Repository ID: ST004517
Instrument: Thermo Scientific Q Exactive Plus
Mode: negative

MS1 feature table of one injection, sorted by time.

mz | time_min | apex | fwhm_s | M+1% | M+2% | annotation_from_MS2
165.0559 | 6.85 | 2.6e6 | 2 | - | - | C9H9O3-
321.1459 | 6.90 | 1.0e6 | 6 | 17 | 2 |
165.0558 | 6.93 | 3.1e7 | 3 | - | - | C9H9O3-
173.0820 | 6.93 | 1.8e6 | 3 | 8 | - |
121.0659 | 6.97 | 3.0e6 | 4 | - | - |
165.0557 | 6.97 | 4.3e7 | 2 | - | - |
165.0557 | 7.04 | 6.9e7 | 4 | - | - |
339.0721 | 7.07 | 1.2e6 | 3 | 16 | - | C15H15O9-
165.0556 | 7.08 | 1.7e8 | 4 | 10 | 1 | C9H9O3-
331.1187 | 7.08 | 2.6e7 | 3 | 20 | 2 |
211.0612 | 7.08 | 1.8e7 | 4 | 11 | 1 | C10H11O5-
121.0658 | 7.08 | 1.3e7 | 4 | 8 | - |
119.0502 | 7.08 | 6.1e6 | 4 | 7 | - |
353.1007 | 7.08 | 2.5e6 | 4 | 19 | 3 |
559.2973 | 7.12 | 1.2e6 | 4 | 29 | 6 |
245.0934 | 7.31 | 3.9e6 | 3 | 13 | 1 |
217.1085 | 7.37 | 1.3e6 | 3 | 10 | - |
204.0667 | 7.48 | 2.7e7 | 4 | 12 | - |
723.4030 | 7.61 | 1.1e6 | 3 | 33 | 9 |
267.0913 | 7.72 | 1.2e6 | 3 | 10 | 4 |
767.4514 | 7.78 | 1.3e6 | 3 | 37 | 10 |
381.1019 | 7.90 | 3.2e6 | 3 | 19 | 3 |
289.1119 | 7.94 | 2.3e6 | 3 | 14 | 4 | C13H21O5S-
241.1085 | 7.95 | 2.9e6 | 3 | 12 | 1 |
144.0456 | 7.95 | 2.1e6 | 3 | 10 | - |
811.4788 | 7.95 | 1.6e6 | 3 | 40 | 10 |
287.1505 | 7.97 | 3.8e6 | 3 | 15 | 2 |
283.0680 | 8.04 | 1.3e6 | 4 | 7 | 6 |
855.5316 | 8.11 | 1.4e6 | 3 | 42 | 13 |
157.0873 | 8.13 | 1.3e6 | 4 | 8 | - |
269.0461 | 8.15 | 1.6e6 | 4 | 16 | 1 |
187.0979 | 8.22 | 6.3e6 | 3 | 10 | 1 |
899.5605 | 8.25 | 1.5e6 | 3 | 43 | 13 |
269.0461 | 8.36 | 1.8e6 | 3 | 14 | 1 |
943.5713 | 8.39 | 1.3e6 | 3 | 45 | 14 |
243.1242 | 8.43 | 2.5e6 | 6 | 13 | 1 | C12H19O5-
294.0561 | 8.51 | 2.0e6 | 4 | 13 | 5 |
987.5994 | 8.51 | 1.2e6 | 3 | 48 | 16 |
1031.6273 | 8.63 | 1.0e6 | 3 | 49 | 18 |
317.1512 | 8.75 | 3.9e6 | 3 | 19 | 2 |
1075.6348 | 8.75 | 1.0e6 | 3 | 53 | 17 |
331.1306 | 8.84 | 1.2e6 | 3 | 18 | 2 |
199.0979 | 8.86 | 1.2e6 | 5 | 10 | - |
112.9858 | 8.87 | 1.0e6 | 10 | - | - |
243.1240 | 8.93 | 1.7e6 | 3 | 13 | 1 |
283.1190 | 8.96 | 1.7e6 | 4 | 15 | 2 | C14H19O6-
112.9857 | 8.97 | 1.0e6 | 15 | - | - |
317.1510 | 9.04 | 4.2e6 | 3 | 19 | 2 |
245.1397 | 9.05 | 1.3e6 | 4 | 13 | 1 | C12H21O5-
357.1018 | 9.09 | 1.3e6 | 3 | 16 | 4 |
267.1241 | 9.17 | 2.0e6 | 4 | 15 | 1 |
253.0509 | 9.19 | 9.0e6 | 3 | 16 | 1 |
112.9857 | 9.19 | 1.1e6 | 5 | - | - |
112.9857 | 9.26 | 1.2e6 | 4 | - | - |
255.0666 | 9.27 | 2.0e6 | 4 | 17 | 2 | Dihydrodaidzein, C15H12O4 [M-H]-
301.1447 | 9.30 | 2.5e7 | 3 | 19 | 2 |
364.1406 | 9.30 | 4.1e6 | 3 | 20 | 3 |
347.1503 | 9.30 | 3.0e6 | 3 | 21 | 3 |
112.9856 | 9.30 | 1.3e6 | 2 | - | - |
386.1612 | 9.30 | 1.3e6 | 3 | 23 | 4 |
589.3032 | 9.49 | 4.6e7 | 3 | 37 | 8 |
652.2987 | 9.49 | 1.9e6 | 3 | 36 | 9 |
1179.6370 | 9.49 | 1.5e6 | 2 | 79 | 32 |
201.1134 | 9.50 | 1.5e6 | 3 | 10 | - |
343.1191 | 9.60 | 1.6e6 | 3 | 20 | 3 |
301.0356 | 9.63 | 1.5e6 | 3 | 15 | 2 |
112.9857 | 9.79 | 1.1e6 | 16 | - | - |
191.1079 | 9.84 | 3.1e6 | 4 | 13 | 1 |
235.0978 | 9.84 | 1.9e6 | 4 | 14 | 1 |
469.2810 | 9.90 | 2.1e6 | 3 | 26 | 5 |
423.2755 | 9.90 | 1.1e6 | 3 | 28 | 4 | C24H39O6-
469.2808 | 10.08 | 1.5e6 | 3 | 21 | - |
146.9660 | 10.10 | 1.0e6 | 9 | - | - |
407.2800 | 10.13 | 9.5e7 | 3 | 26 | 4 | C24H39O5-
453.2857 | 10.13 | 5.9e7 | 3 | 27 | 5 |
815.5912 | 10.13 | 1.8e7 | 3 | 53 | 14 |
470.2757 | 10.13 | 4.8e6 | 3 | 27 | 5 |
492.2967 | 10.13 | 2.5e6 | 3 | 29 | 4 |
837.5982 | 10.13 | 1.5e6 | 3 | 68 | 18 |
475.2677 | 10.14 | 1.6e6 | 5 | 26 | 5 | C25H40NaO7-
443.2569 | 10.14 | 1.4e6 | 3 | 33 | 32 |
345.0617 | 10.20 | 1.3e6 | 4 | 18 | 3 |
112.9856 | 10.21 | 1.2e6 | 21 | - | - |
112.9856 | 10.28 | 1.2e6 | 15 | - | - |
271.0614 | 10.30 | 4.2e6 | 4 | 16 | 1 |
485.2216 | 10.41 | 2.6e6 | 3 | 26 | 2 |
225.1134 | 10.44 | 1.3e6 | 4 | 13 | 1 |
514.2845 | 10.48 | 2.0e6 | 3 | 29 | 4 |
487.2372 | 10.50 | 1.4e6 | 3 | 27 | 3 |
451.2702 | 10.59 | 9.1e6 | 3 | 27 | 4 | C25H39O7-
269.0456 | 10.68 | 1.6e7 | 4 | 16 | 2 |
215.1289 | 10.71 | 1.1e6 | 4 | 12 | - |
469.2265 | 10.74 | 1.2e6 | 4 | 25 | 3 |
469.2807 | 10.79 | 1.8e6 | 3 | 28 | 5 |
471.2421 | 10.85 | 3.7e6 | 3 | 27 | 3 |
453.2859 | 10.94 | 1.3e6 | 4 | 28 | 4 |
345.2284 | 10.96 | 2.8e6 | 3 | 19 | 2 | C18H33O6-
535.3391 | 10.97 | 1.2e6 | 3 | 31 | 7 | C29H47N2O7-
469.2265 | 11.02 | 3.0e6 | 4 | 26 | 2 |
112.9856 | 11.02 | 1.4e6 | 32 | - | - |
